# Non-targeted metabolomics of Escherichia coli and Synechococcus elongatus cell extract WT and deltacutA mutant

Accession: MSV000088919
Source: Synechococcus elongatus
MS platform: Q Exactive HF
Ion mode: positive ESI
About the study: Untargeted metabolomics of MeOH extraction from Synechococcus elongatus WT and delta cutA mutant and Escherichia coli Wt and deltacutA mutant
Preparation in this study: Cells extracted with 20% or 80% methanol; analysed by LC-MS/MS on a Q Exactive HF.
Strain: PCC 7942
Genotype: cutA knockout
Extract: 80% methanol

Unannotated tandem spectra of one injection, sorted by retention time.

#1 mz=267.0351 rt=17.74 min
ProductMz:
61.0111, 73.0473, 75.0267, 91.0578, 114.0732, 210.9911, 211.0263, 225.0420, 227.0224, 229.0013, 240.9471, 247.0124, 248.9877, 250.9676, 251.0045, 252.9831, 265.0196, 267.0350
Rel. Int.:
2.4, 100.0, 2.2, 88.4, 5.2, 2.3, 5.0, 6.1, 10.2, 33.9, 2.5, 6.0, 3.9, 2.8, 8.5, 26.8, 24.7, 23.7

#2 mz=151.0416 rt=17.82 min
ProductMz:
73.0472, 91.0578, 95.0858, 100.9355, 107.0860, 107.9546, 109.1014, 151.0415
Rel. Int.:
42.3, 57.6, 73.7, 59.7, 35.0, 31.7, 46.0, 100.0

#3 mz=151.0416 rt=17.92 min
ProductMz:
54.0250, 63.9005, 67.0548, 73.0472, 75.0442, 81.0704, 91.0580, 93.0547, 95.0858, 100.9358, 109.1011, 120.8789, 122.0918, 151.0410
Rel. Int.:
28.9, 26.9, 32.6, 40.0, 49.1, 30.1, 32.4, 40.8, 51.3, 66.6, 41.9, 29.8, 27.6, 100.0

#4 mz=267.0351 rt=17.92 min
ProductMz:
61.0110, 73.0473, 75.0265, 91.0577, 114.0733, 210.9908, 211.0263, 223.0255, 225.0419, 227.0225, 229.0012, 240.9452, 247.0120, 248.9869, 250.9669, 251.0042, 252.9829, 265.0192, 267.0346
Rel. Int.:
2.9, 100.0, 2.6, 89.6, 4.9, 2.3, 5.6, 2.1, 6.7, 11.0, 35.7, 3.5, 6.1, 4.4, 2.3, 9.0, 26.5, 21.8, 21.5
